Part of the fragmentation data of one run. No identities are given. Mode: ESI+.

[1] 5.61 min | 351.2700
m/z,Abund [%]
71.0487,6
84.0790,5
93.0700,11
105.0704,5
109.0946,5
109.1018,5
119.0730,5
119.0861,16
121.1020,11
125.0965,5
133.1030,24
134.0985,8
135.1161,26
145.1028,6
147.1190,26
149.1309,16
159.1168,16
161.1341,41
162.1383,5
171.1137,9
175.1440,5
175.1521,7
178.0942,5
185.1315,9
193.1209,5
213.1688,5
217.1968,8
231.2138,5
235.1356,5
241.1948,21
242.1982,9
259.2047,100
260.2079,15
277.2176,13
283.9822,6
333.0564,5

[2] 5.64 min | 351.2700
m/z,Abund [%]
93.0721,3
95.0854,4
99.0812,3
105.0703,4
107.0873,4
109.1045,6
119.0862,9
121.1022,9
131.0833,4
133.1032,13
135.1170,17
145.1021,5
147.1187,22
149.1352,13
151.1107,4
157.1004,3
159.1165,12
161.1335,27
163.1120,4
163.1460,6
171.1160,10
173.1336,12
175.1484,10
177.1261,3
185.1318,9
187.1504,3
189.1301,4
199.1514,3
203.1394,3
213.1643,3
231.2113,9
241.1958,27
242.2028,5
259.2065,100
260.2065,25
277.2198,7

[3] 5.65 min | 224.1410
m/z,Abund [%]
58.0663,3
60.0811,2
79.0550,7
93.0706,34
94.0750,4
100.1125,17
101.9518,8
119.0503,3
121.0653,29
137.9656,2
143.1181,7
165.0558,100
166.0591,13

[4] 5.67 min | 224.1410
m/z,Abund [%]
58.0658,3
60.0794,3
77.0387,3
79.0543,8
83.0852,3
91.0554,4
93.0704,35
94.0747,3
100.1126,13
101.1149,3
101.9515,6
119.0505,6
119.9553,3
121.0658,25
122.0672,3
137.9631,3
138.9702,3
143.1182,3
165.0557,100
166.0570,9
182.9628,3

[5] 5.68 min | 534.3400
m/z,Abund [%]
104.1074,45
109.0972,4
145.1022,3
171.1039,3
171.1148,4
184.0746,100
185.0766,4
195.0874,3
201.1646,4
219.1361,4
227.1218,3
234.1619,3
251.1615,8
257.1930,4
271.2079,4
273.1821,4
275.2010,5
289.1768,4
290.1721,7
291.1937,4
329.1691,3
351.2618,4
401.3212,3
419.3308,8
437.3333,5
438.3410,5
495.1305,4
496.1314,3
497.3080,4
500.3148,4
516.3066,10
517.3151,10
518.3196,15
519.3036,3
519.3293,10
520.3475,5

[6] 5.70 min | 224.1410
m/z,Abund [%]
58.0654,2
60.0803,2
79.0534,7
83.0857,3
91.0548,3
93.0706,37
94.0729,2
100.1121,16
101.1175,2
101.9493,9
102.9259,2
119.0501,5
121.0650,31
122.0715,3
137.9663,2
141.9332,2
143.1183,4
165.0555,100
166.0573,9

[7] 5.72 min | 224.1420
m/z,Abund [%]
58.0656,3
60.0820,4
77.0384,2
79.0545,9
91.0546,5
93.0703,32
100.1122,11
101.9512,11
119.0504,9
121.0657,32
141.9373,2
143.1179,3
165.0551,100
166.0589,13

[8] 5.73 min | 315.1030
m/z,Abund [%]
136.9328,68
176.0345,7
209.0591,7
216.8955,11
219.1734,10
232.8737,8
234.9086,78
237.0568,58
241.0848,8
254.0597,7
255.0668,13
269.0836,27
271.0640,12
272.0664,15
282.0468,17
282.0580,17
283.0568,9
285.0406,7
286.0887,4
297.0703,6
298.0892,4
300.0624,100
300.0909,5
301.0658,27
302.0672,5

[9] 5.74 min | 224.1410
m/z,Abund [%]
58.0657,5
60.0809,4
79.0552,6
91.0535,3
93.0702,34
97.9664,2
100.1128,15
101.9507,10
119.0486,3
121.0652,26
122.0692,6
138.9713,3
142.9812,3
143.1196,2
165.0559,100
166.0606,8
182.9651,2

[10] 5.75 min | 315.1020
m/z,Abund [%]
95.0870,3
100.1123,5
107.0822,5
136.9314,66
149.1032,2
151.1467,5
159.0814,3
183.1823,3
187.1166,3
209.0577,3
216.8949,18
217.0404,3
219.1652,3
219.1789,4
234.8759,5
234.9079,100
234.9883,2
237.1633,4
239.1272,3
246.0660,3
258.1696,5
271.0609,3
272.0626,4
273.0402,4
274.1128,3
276.1016,3
278.1671,4
279.0985,5
282.0564,10
287.0806,3
287.1254,3
297.0715,4
300.0479,5
300.0634,14
301.0624,13
301.1506,5

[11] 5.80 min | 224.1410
m/z,Abund [%]
58.0657,2
79.0554,4
91.0542,5
93.0704,31
100.1128,10
101.9522,4
119.0512,5
121.0643,26
122.0667,2
165.0553,100
166.0613,6
179.1275,2

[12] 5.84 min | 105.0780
m/z,Abund [%]
66.0326,63
67.0387,49
68.9427,31
70.0632,39
77.0379,100
79.0520,100
88.0232,61
93.0480,49
103.0553,91

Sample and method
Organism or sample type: Camellia sinensis
Material: green tea
Project: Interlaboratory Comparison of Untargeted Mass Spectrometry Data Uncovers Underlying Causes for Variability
